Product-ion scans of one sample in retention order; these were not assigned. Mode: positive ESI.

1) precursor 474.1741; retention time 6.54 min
298.079/100
315.082/61
299.087/53
203.029/25
297.072/25
189.085/25
313.067/24
269.078/23
345.108/20
310.078/20

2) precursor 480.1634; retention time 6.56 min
315.083/100
298.080/50
299.086/36
316.086/20
297.072/19
313.067/17
269.077/12
283.092/10
300.090/10
309.073/9

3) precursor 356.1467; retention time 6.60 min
311.309/100
329.320/58
312.312/54
151.069/53
327.083/38
275.198/33
330.323/32
297.073/31
352.337/28
251.065/24

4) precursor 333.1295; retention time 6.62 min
299.087/100
330.103/56
283.092/52
267.082/47
331.114/35
255.099/35
301.101/27
329.097/27
273.107/26
300.092/24

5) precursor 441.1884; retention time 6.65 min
285.108/100
257.113/95
151.069/66
163.069/60
299.087/44
316.091/42
303.118/35
239.102/26
203.101/24
267.098/22

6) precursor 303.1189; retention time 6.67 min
255.098/100
301.103/92
271.091/64
181.080/60
151.069/56
204.932/50
132.934/47
257.076/46
163.070/37
272.097/37

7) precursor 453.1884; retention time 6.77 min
451.174/100
313.102/45
151.069/43
311.088/42
315.082/34
315.121/32
301.104/28
181.044/27
312.091/26
255.096/19

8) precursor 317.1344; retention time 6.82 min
315.083/100
287.088/48
163.069/46
177.049/43
269.076/39
241.080/35
271.092/22
299.086/19
270.083/18
213.085/16

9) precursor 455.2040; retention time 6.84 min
151.069/100
297.072/84
287.124/73
269.077/60
269.113/45
281.113/34
163.069/30
315.083/26
257.113/23
419.183/23

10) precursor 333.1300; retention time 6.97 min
255.097/100
283.093/33
203.065/21
256.102/18
273.108/17
268.069/17
177.048/16
227.102/15
284.094/10
245.112/10

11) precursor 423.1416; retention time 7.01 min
342.052/100
173.090/57
343.056/29
324.040/29
151.069/28
317.113/23
269.113/20
360.061/18
155.079/17
314.057/14

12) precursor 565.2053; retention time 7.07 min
436.150/100
479.169/76
437.154/40
491.169/38
151.069/24
480.172/17
299.089/17
287.087/16
313.103/16
492.173/15

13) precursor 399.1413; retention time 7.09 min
339.120/100
356.122/92
328.127/78
357.129/37
310.081/36
313.104/29
311.086/27
286.080/24
329.097/22
329.133/17

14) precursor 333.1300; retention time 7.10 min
255.097/100
283.092/38
256.102/26
268.069/22
227.101/17
273.108/16
203.065/15
245.112/10
212.077/9
284.095/9

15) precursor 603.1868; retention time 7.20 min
369.094/100
281.077/77
235.092/76
309.072/70
253.081/40
207.096/29
181.044/26
291.062/24
323.088/23
337.068/22

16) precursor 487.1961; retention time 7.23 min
151.069/100
245.112/54
317.098/52
243.097/46
271.092/31
349.125/24
289.104/19
299.087/16
191.065/14
152.072/13

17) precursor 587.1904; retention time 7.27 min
219.096/100
201.085/19
220.099/14
249.036/5
202.088/4
173.091/4
561.139/4
165.048/4

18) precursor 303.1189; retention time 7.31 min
137.053/100
165.048/78
139.069/34
151.069/11
138.056/9
166.052/7
188.065/7
163.069/6
121.059/5
285.109/4

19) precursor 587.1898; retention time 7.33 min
219.096/100
201.085/27
220.099/16
181.044/8
165.048/8
151.068/7
561.135/5
281.077/5
202.087/4
299.089/4

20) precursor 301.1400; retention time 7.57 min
163.069/100
165.085/66
151.068/34
256.257/18
135.074/14
164.073/10
139.068/9
152.073/8
137.091/7
271.092/6

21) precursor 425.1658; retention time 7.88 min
175.106/100
307.093/13
176.109/12
275.066/12
331.130/11
279.098/8
263.066/6
309.072/6
319.130/5
203.028/5

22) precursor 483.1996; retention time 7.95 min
285.108/100
151.069/80
295.092/45
257.113/35
345.130/34
267.097/31
327.120/29
163.069/20
313.103/19
286.111/18

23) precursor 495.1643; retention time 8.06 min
357.094/100
358.098/23
495.164/14
359.100/4

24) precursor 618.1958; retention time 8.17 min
233.076/100
193.044/69
601.170/36
351.119/18
559.121/14
369.094/14
234.080/12
421.126/11
195.058/10
163.069/7

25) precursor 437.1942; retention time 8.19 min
151.069/100
299.087/74
297.108/71
267.098/58
299.124/33
285.108/27
257.112/26
281.114/19
175.106/16
300.091/14

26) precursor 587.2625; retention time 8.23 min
449.194/100
285.107/95
151.069/82
295.129/82
299.124/80
163.069/72
271.092/62
431.184/56
203.065/52
433.161/52

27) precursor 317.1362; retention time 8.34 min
179.064/100
163.069/16
151.068/15
177.048/15
180.069/9
137.052/5
256.260/4
219.168/4
142.115/4
251.231/3

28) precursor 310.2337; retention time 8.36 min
159.014/100
193.116/52
263.078/49
149.126/43
121.094/34
119.079/31
247.203/27
193.151/26
149.090/24
179.137/24

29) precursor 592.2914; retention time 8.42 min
275.124/100
151.068/90
287.124/58
163.070/52
257.113/49
301.138/29
433.162/29
271.092/25
269.114/23
301.102/22

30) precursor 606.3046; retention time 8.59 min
313.140/100
301.139/70
163.069/63
151.068/49
344.312/26
314.142/22
283.258/15
315.117/13
271.093/13
299.123/12

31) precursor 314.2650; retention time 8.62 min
159.015/100
151.069/78
287.086/72
243.099/70
247.202/61
183.132/58
219.167/57
163.070/56
244.100/56
225.084/52

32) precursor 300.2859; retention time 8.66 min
283.259/100
163.069/56
135.073/18
172.855/15
200.861/14
284.263/13
169.117/11
135.109/11
189.861/9
198.864/9

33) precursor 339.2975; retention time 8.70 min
283.259/100
323.236/13
175.141/11
133.095/11
245.222/6
336.251/6
263.233/5
154.118/5
240.229/5
324.247/5

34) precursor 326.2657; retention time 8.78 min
161.126/100
147.111/63
133.095/54
119.079/48
263.232/46
175.142/46
121.095/41
245.224/40
163.142/31
149.127/30

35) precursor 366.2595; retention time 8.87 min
196.969/100
320.251/90
178.959/89
194.954/75
182.955/46
318.235/42
195.953/39
198.965/37
181.973/35
181.941/30

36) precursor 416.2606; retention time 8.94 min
297.275/100
243.205/77
283.091/60
279.228/54
175.142/49
282.082/45
261.219/42
226.046/35
145.094/34
149.126/31

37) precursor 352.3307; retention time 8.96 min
324.322/100
138.997/87
175.070/74
177.156/69
185.023/69
236.120/65
285.843/65
220.011/63
278.244/63
121.093/62

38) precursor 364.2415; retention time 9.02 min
318.237/100
364.243/78
178.959/50
320.251/49
182.953/31
214.983/30
324.321/27
196.972/24
319.240/21
212.964/20

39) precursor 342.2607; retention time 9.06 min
163.142/100
283.263/80
147.109/72
240.227/66
177.158/61
135.110/60
133.094/55
149.126/49
123.109/48
181.152/47

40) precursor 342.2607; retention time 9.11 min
121.094/100
243.207/83
283.259/79
135.111/73
133.095/58
177.158/56
149.126/43
261.219/42
131.078/39
163.142/36

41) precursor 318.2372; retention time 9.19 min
219.169/100
163.068/57
133.095/56
287.088/53
137.101/52
119.079/50
190.865/47
285.112/47
241.117/46
254.088/44

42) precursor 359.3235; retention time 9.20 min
177.048/100
261.217/79
133.093/44
243.205/36
147.110/32
219.206/29
173.127/28
233.220/26
181.043/26
318.237/23

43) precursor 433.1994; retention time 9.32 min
311.292/100
309.072/98
312.294/28
310.076/24
321.073/18
299.088/16
377.136/13
147.037/12
365.135/8
281.077/6

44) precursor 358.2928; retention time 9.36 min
283.260/100
275.196/23
120.059/20
261.217/20
133.094/20
233.220/19
302.081/19
284.263/18
263.229/17
279.233/17

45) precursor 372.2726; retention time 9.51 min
311.290/100
312.295/33
245.221/23
263.231/23
324.322/21
165.086/18
161.124/16
283.260/14
191.174/11
147.108/10

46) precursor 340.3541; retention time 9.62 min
340.355/100
283.260/27
135.110/25
149.125/18
137.125/17
215.022/17
133.095/16
277.258/16
173.128/15
109.095/15

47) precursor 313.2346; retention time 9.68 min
247.203/100
169.116/71
149.126/38
151.105/34
219.169/33
170.053/31
155.099/29
191.174/29
163.069/28
177.121/27

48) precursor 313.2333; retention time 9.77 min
219.169/100
149.090/11
169.116/11
247.201/11
220.172/11
255.227/10
121.095/10
247.164/8
181.152/8
159.111/7

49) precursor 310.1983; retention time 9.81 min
293.208/100
277.213/68
247.201/61
247.165/56
279.230/47
275.197/46
295.223/43
261.216/30
293.244/30
292.223/24

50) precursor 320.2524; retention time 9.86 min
317.098/100
318.102/62
201.042/47
203.136/47
145.096/41
219.171/39
282.310/39
154.122/36
149.016/34
172.857/33

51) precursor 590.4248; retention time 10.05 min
291.229/100
318.237/39
296.254/33
177.106/28
247.202/27
279.230/25
263.233/25
280.259/23
165.083/21
293.209/19

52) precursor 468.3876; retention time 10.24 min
283.172/100
133.079/100
177.106/61
227.195/60
270.238/52
239.144/35
170.112/23
195.117/19
288.250/18
271.243/16

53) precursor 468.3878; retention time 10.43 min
133.079/100
170.112/65
227.195/64
270.238/50
177.106/45
283.172/44
171.142/39
466.496/31
368.352/28
154.117/26

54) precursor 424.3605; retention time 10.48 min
407.335/100
239.144/96
408.338/23
365.190/19
271.150/10
240.148/9
177.106/8
257.245/7
133.079/7
344.169/7

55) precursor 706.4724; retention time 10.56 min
177.106/100
133.080/100
291.229/98
247.201/73
205.102/54
292.233/30
503.307/21
265.160/20
273.216/19
221.134/18

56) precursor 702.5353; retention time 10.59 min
177.106/100
133.079/94
291.227/53
503.305/30
175.090/24
247.202/21
221.133/20
292.232/17
205.101/17
283.259/12

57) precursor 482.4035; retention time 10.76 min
283.171/100
133.079/84
177.106/77
480.513/74
281.048/66
223.058/60
239.144/28
195.117/25
207.027/24
355.066/18

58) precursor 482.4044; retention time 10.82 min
480.513/100
133.079/60
283.170/45
177.106/36
247.201/23
291.228/20
223.058/18
239.144/17
315.177/14
165.085/12

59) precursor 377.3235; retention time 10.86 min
137.100/100
190.081/86
195.116/73
251.043/70
142.115/49
190.154/48
308.199/40
133.079/35
161.089/28
289.210/28

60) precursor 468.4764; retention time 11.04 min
226.248/100
269.243/67
254.279/63
241.211/30
244.259/27
270.243/24
255.284/20
468.474/18
227.251/17
272.289/16

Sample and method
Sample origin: Aspergillus terreus
Instrument: impact II
Extract: ethyl acetate
Strain: NIH2624
Method: impact II
Medium: AF6
Project: Aspergillus terreus NIH2624 in different media
